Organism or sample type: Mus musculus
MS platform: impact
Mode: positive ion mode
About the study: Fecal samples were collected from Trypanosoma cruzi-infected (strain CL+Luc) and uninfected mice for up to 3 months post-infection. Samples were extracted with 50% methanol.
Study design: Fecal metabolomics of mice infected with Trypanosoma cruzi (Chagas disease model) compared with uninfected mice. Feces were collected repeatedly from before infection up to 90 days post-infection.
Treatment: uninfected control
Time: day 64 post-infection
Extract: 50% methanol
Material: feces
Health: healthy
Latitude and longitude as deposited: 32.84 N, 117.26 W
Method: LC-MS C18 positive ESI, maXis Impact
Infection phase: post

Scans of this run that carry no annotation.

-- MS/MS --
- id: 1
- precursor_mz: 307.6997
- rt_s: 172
mz	rel_int
70.072	21
84.087	19
86.102	60
110.077	100
120.086	19
129.106	19
130.092	22
147.118	21
175.124	41
176.087	27
221.107	37
264.211	20
267.112	26
305.158	17

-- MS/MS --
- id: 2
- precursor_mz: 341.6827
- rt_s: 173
mz	rel_int
70.072	11
84.087	9
86.102	34
110.076	100
120.085	14
129.108	16
130.091	10
136.080	13
141.106	11
159.087	8
162.060	16
221.106	11
306.121	12
324.133	10

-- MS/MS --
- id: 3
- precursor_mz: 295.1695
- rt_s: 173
mz	rel_int
70.071	9
84.051	9
84.087	27
86.103	22
91.060	15
107.054	13
110.076	25
119.054	19
120.086	13
129.107	41
136.080	100
183.118	9
206.121	11
229.159	13

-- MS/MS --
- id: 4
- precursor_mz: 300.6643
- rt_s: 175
mz	rel_int
70.072	17
72.086	36
84.087	11
86.102	62
110.077	84
120.087	13
130.092	10
132.105	12
136.080	49
143.122	100
156.081	100
157.138	25
235.122	21
253.135	17

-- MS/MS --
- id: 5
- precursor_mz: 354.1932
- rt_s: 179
mz	rel_int
84.086	14
86.102	38
110.077	24
120.086	100
129.107	22
130.091	23
136.080	38
143.123	24
147.117	27
165.060	12
167.075	18
201.128	10
230.082	15
280.158	9

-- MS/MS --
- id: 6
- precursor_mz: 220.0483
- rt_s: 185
mz	rel_int
107.054	26
118.070	11
120.086	5
121.070	7
128.054	39
129.060	7
130.070	11
132.048	13
146.065	100
147.068	7
184.010	22
186.027	8
202.022	41
204.038	12

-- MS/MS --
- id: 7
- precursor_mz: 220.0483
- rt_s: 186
mz	rel_int
107.055	30
110.078	7
118.070	8
120.087	8
128.054	38
130.069	11
132.049	19
146.065	100
147.067	11
174.025	14
184.011	24
186.027	9
202.021	59
204.038	11

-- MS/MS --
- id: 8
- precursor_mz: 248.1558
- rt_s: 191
mz	rel_int
84.087	12
91.060	10
107.054	14
112.117	23
113.076	12
119.054	8
120.062	10
131.054	11
155.122	57
182.077	7
207.084	7
210.070	15
225.095	100
226.098	13

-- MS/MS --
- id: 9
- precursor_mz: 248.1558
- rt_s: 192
mz	rel_int
84.087	13
91.060	11
107.054	13
112.117	24
113.076	13
119.054	8
120.062	10
131.054	11
155.122	63
179.089	7
182.077	8
210.071	16
225.095	100
226.098	13

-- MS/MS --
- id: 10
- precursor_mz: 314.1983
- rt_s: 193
mz	rel_int
70.071	28
84.087	16
86.102	100
102.062	18
110.076	27
116.075	14
120.086	19
136.082	16
140.087	21
158.099	18
175.123	68
215.143	49
255.149	48
272.175	46

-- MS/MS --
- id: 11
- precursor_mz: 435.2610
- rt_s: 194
mz	rel_int
72.087	28
86.102	100
120.086	34
129.107	51
173.132	27
185.169	89
199.112	86
204.138	59
215.143	32
227.107	95
301.156	31
318.180	50
329.186	31
340.192	28

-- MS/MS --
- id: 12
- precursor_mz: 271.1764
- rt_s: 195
mz	rel_int
84.087	20
107.054	100
112.117	37
121.069	24
135.049	16
149.064	12
150.072	56
155.123	45
163.080	18
165.096	23
191.074	37
205.022	17
223.032	24
241.042	16

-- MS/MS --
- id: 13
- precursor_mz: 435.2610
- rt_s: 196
mz	rel_int
70.072	28
86.102	100
110.076	54
120.086	50
129.107	38
136.081	37
149.064	32
173.133	30
185.170	60
199.112	40
204.138	34
215.144	38
227.107	47
285.104	34

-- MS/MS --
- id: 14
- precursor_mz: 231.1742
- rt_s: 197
mz	rel_int
72.087	100
86.102	21
132.107	14
223.033	5

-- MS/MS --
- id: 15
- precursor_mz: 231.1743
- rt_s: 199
mz	rel_int
70.072	10
72.087	100
81.077	8
86.103	25
132.108	7
159.096	6
202.021	8
205.101	12
209.045	7
220.029	8

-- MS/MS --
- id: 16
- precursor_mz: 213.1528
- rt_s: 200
mz	rel_int
79.060	15
81.077	4
91.060	10
93.076	35
105.050	8
105.076	7
107.091	17
133.106	8
135.121	100
136.126	4
149.136	7

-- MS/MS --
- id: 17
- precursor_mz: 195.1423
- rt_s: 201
mz	rel_int
79.059	22
83.056	7
91.059	16
93.076	25
95.056	6
95.092	7
105.049	9
105.075	11
107.091	18
129.061	8
133.107	14
135.049	9
135.122	100
147.068	7

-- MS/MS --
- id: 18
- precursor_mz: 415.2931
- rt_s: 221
mz	rel_int
72.088	22
86.102	100
110.076	20
120.086	80
129.106	18
143.122	65
157.138	60
171.118	29
185.133	31
221.132	43
228.051	20
229.160	17
245.189	22
413.253	56

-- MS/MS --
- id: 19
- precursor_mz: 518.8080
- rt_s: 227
mz	rel_int
86.102	61
118.091	21
120.086	100
129.107	21
130.092	22
140.076	50
147.117	39
184.112	19
185.096	24
212.105	26
231.174	24
233.168	28
260.201	33
263.143	22

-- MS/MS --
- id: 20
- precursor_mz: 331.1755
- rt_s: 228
mz	rel_int
86.102	6
107.054	4
110.076	5
120.087	6
241.199	4
259.156	87
260.159	11
269.193	5
331.176	100

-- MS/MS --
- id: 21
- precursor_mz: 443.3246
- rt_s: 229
mz	rel_int
86.102	97
110.077	21
120.086	75
136.081	100
159.096	42
169.139	40
171.154	35
173.133	42
185.169	74
199.147	27
213.165	36
229.159	33
231.175	23
299.142	26

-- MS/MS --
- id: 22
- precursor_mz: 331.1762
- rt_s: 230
mz	rel_int
84.052	6
84.087	9
86.102	15
103.060	7
110.075	13
120.087	13
123.048	10
130.068	6
136.080	6
159.095	6
225.098	6
259.155	65
260.157	7
331.176	100

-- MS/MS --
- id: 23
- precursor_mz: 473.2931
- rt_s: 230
mz	rel_int
86.102	73
116.076	22
120.086	39
141.107	20
155.123	25
183.117	26
187.148	54
200.144	100
201.128	34
215.144	20
228.138	24
229.123	17
229.158	30
263.143	37

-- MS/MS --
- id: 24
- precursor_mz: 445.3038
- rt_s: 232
mz	rel_int
86.102	100
110.076	25
120.085	50
136.080	66
159.096	54
171.154	42
173.133	99
185.169	71
201.129	29
206.122	79
213.164	26
245.189	36
295.206	33
377.218	26

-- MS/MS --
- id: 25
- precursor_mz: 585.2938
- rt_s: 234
mz	rel_int
86.102	6
120.086	10
122.065	8
126.059	6
138.060	10
166.055	100
167.058	10
200.145	4
251.144	5
263.143	4
295.168	22
296.173	4
541.269	9
585.295	42

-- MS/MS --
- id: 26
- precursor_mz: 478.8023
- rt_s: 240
mz	rel_int
86.102	58
110.077	81
120.086	100
136.080	52
147.118	36
166.091	30
173.132	28
185.169	84
187.148	71
213.164	60
215.143	31
223.158	73
251.154	58
265.157	28

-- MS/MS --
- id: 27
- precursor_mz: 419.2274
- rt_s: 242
mz	rel_int
86.102	5
110.078	5
120.086	9
126.027	5
130.070	5
159.096	13
170.065	4
347.207	100
348.210	20
419.228	96

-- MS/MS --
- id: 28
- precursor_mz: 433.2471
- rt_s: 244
mz	rel_int
86.102	47
120.085	100
129.107	48
130.069	31
141.107	46
144.085	19
159.097	63
175.091	17
235.111	53
236.112	19
263.142	59
301.157	31
361.187	80
378.101	31

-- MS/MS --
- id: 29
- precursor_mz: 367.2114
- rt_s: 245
mz	rel_int
86.101	11
110.077	8
120.084	13
131.090	7
145.108	8
148.116	7
156.084	10
159.095	9
173.133	9
227.067	7
297.107	8
365.160	7
365.195	19
367.212	100

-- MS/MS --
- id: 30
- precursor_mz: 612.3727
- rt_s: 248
mz	rel_int
86.102	35
148.008	29
157.139	48
229.159	60
242.155	33
393.243	53
411.253	37
466.235	100
467.241	82
468.247	53
478.266	29
518.256	53
536.266	83
591.319	36

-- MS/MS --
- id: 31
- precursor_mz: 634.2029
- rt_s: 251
mz	rel_int
534.221	19
535.222	5
536.237	100
537.240	31
538.237	8
554.247	6

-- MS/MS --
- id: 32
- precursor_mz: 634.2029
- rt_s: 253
mz	rel_int
534.221	15
536.237	100
537.240	33
538.239	9
554.247	7

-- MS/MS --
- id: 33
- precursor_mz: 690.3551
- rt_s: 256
mz	rel_int
86.102	28
120.085	33
183.154	75
199.185	77
211.148	62
217.140	23
227.178	43
233.154	32
263.143	19
312.196	33
443.290	100
444.292	25
541.303	18
552.207	19

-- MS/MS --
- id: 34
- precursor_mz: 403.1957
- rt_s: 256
mz	rel_int
120.086	9
273.170	9
331.176	100
332.176	17
345.191	8
357.162	4
403.197	79

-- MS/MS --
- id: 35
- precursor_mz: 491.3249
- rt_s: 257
mz	rel_int
86.103	67
116.076	10
120.087	53
166.091	17
184.076	97
185.169	100
186.173	15
199.183	21
213.164	68
227.179	13
229.160	10
233.168	39
261.162	18
279.173	38

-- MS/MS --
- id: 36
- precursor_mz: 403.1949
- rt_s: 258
mz	rel_int
86.103	4
120.085	7
169.137	4
181.108	5
184.077	6
213.167	6
229.131	4
269.149	4
273.168	15
331.174	100
332.177	17
345.191	17
357.164	7
403.195	82

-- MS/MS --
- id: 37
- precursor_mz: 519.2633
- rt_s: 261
mz	rel_int
86.102	18
110.076	30
119.053	10
120.086	23
126.026	8
136.081	100
137.083	9
209.144	9
229.157	8
235.112	8
249.164	17
263.142	9
386.185	11
513.244	7

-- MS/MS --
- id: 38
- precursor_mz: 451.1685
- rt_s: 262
mz	rel_int
84.087	16
110.076	28
120.085	10
147.121	8
156.081	32
288.201	11
351.186	12
369.067	100
370.072	23
387.078	79
388.080	15
389.280	7
435.288	20
449.240	10

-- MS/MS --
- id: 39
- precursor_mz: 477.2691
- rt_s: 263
mz	rel_int
120.085	7
247.088	6
271.125	4
351.186	18
352.188	4
369.198	7
370.201	5
405.249	82
406.252	16
433.160	6
451.169	5
477.269	100

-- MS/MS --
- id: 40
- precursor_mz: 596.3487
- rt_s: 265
mz	rel_int
343.168	46
344.175	100
345.179	34
346.182	5
462.270	7
468.251	20
469.258	18
470.266	18
593.334	31
594.338	17

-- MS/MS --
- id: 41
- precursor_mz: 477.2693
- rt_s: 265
mz	rel_int
110.078	12
116.074	12
120.085	11
180.106	14
187.148	12
333.177	17
351.188	32
352.194	10
369.197	26
370.200	9
405.248	68
406.249	18
433.157	13
477.269	100

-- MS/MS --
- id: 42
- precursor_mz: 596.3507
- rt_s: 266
mz	rel_int
337.255	7
343.168	47
344.175	100
345.179	32
346.182	5
462.269	14
463.272	5
468.251	20
469.257	19
470.265	16
593.334	31
594.338	17

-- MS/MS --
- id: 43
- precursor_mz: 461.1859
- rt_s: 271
mz	rel_int
86.102	12
120.086	20
136.066	13
137.065	20
286.186	14
304.192	24
364.145	16
372.156	10
373.152	23
384.157	13
384.661	9
393.153	8
459.286	12
461.188	100

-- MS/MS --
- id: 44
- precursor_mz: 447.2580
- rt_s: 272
mz	rel_int
110.076	9
124.080	9
134.033	10
136.066	6
140.112	5
156.083	6
223.136	4
351.188	7
375.238	100
376.241	19
445.259	4
447.259	91

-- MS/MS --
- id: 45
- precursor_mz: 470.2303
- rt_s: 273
mz	rel_int
110.077	6
156.082	6
345.147	100
346.151	23
351.188	8
369.199	5
468.310	12

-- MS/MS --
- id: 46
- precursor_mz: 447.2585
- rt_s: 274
mz	rel_int
110.076	4
351.188	7
375.238	100
376.241	20
447.259	94

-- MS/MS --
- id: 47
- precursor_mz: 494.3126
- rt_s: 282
mz	rel_int
245.158	80
258.190	66
277.219	20
287.167	100
288.170	24
304.193	43
312.199	54
313.186	22
330.208	40
349.171	28
376.215	21
419.263	29
491.283	39
492.291	19

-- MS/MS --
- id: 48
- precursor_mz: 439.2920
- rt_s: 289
mz	rel_int
85.035	42
103.081	18
123.049	60
131.075	100
137.064	24
144.106	15
163.079	10
177.058	9
231.117	9
249.189	23
277.183	57
278.186	10
379.215	14
439.289	27

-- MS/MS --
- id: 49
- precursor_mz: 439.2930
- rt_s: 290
mz	rel_int
85.033	11
103.081	25
110.076	10
123.050	21
131.075	100
132.080	12
137.064	79
177.058	10
277.185	28
308.072	34
335.222	9
351.090	27
371.212	10
437.248	10

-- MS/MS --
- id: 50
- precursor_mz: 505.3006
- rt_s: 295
mz	rel_int
433.279	60
434.283	13
447.299	3
503.294	4
503.329	5
505.301	100

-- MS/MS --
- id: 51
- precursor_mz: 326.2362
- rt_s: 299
mz	rel_int
79.060	19
86.102	100
93.075	17
95.090	16
105.075	19
107.091	28
131.089	28
132.108	57
133.106	81
135.122	43
149.136	36
151.117	23
159.122	30
177.132	32

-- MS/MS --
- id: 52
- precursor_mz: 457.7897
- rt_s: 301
mz	rel_int
109.107	5
145.105	6
147.121	5
149.100	12
159.122	7
228.052	5
351.186	11
353.202	7
355.266	11
371.213	6
387.236	7
389.254	100
431.268	10
447.245	17

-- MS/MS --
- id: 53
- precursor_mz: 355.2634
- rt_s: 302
mz	rel_int
105.075	34
119.091	59
133.106	43
145.106	50
147.122	67
157.107	50
159.122	100
161.137	54
173.137	55
185.136	34
199.154	60
213.167	45
227.183	40
337.257	40

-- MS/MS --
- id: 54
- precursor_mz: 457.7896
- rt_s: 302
mz	rel_int
137.103	8
149.101	24
159.122	17
161.135	8
229.078	9
247.092	10
333.177	15
351.185	22
353.205	11
355.267	14
369.193	8
371.211	14
389.254	100
447.244	13

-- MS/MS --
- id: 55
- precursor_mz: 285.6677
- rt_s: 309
mz	rel_int
81.076	11
95.092	13
105.076	13
147.121	11
159.121	16
161.136	12
196.099	12
197.112	17
200.118	16
203.107	11
206.119	51
215.124	95
224.129	100
233.134	29

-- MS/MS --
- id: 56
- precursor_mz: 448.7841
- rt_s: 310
mz	rel_int
124.081	43
138.098	10
140.112	42
145.107	8
159.121	17
161.138	10
253.194	26
355.267	36
356.268	12
411.225	12
429.233	44
430.235	15
446.269	28
447.245	100

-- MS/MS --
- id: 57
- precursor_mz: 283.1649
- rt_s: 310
mz	rel_int
95.091	18
105.076	12
119.091	15
145.106	13
147.122	13
159.121	17
187.111	15
196.101	16
197.113	16
206.119	48
214.117	13
215.123	74
224.129	100
233.135	25

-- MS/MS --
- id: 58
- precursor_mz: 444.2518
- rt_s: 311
mz	rel_int
94.071	5
120.086	6
122.065	18
124.080	16
138.096	100
139.099	13
140.112	24
207.152	17
235.148	6
251.179	52
252.183	9
253.193	6
279.173	7
444.253	21

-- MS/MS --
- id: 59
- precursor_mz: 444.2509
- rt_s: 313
mz	rel_int
122.065	18
124.081	11
138.096	100
139.100	12
140.111	13
145.106	6
207.153	14
251.178	48
279.174	8
335.194	13
336.197	9
354.207	7
442.213	11
444.253	29

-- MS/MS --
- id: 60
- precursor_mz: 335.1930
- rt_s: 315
mz	rel_int
93.077	5
95.092	7
97.973	5
107.091	7
121.106	5
128.990	8
133.108	7
147.001	6
194.980	4
203.064	6
211.113	6
317.181	48
333.172	5
335.191	100
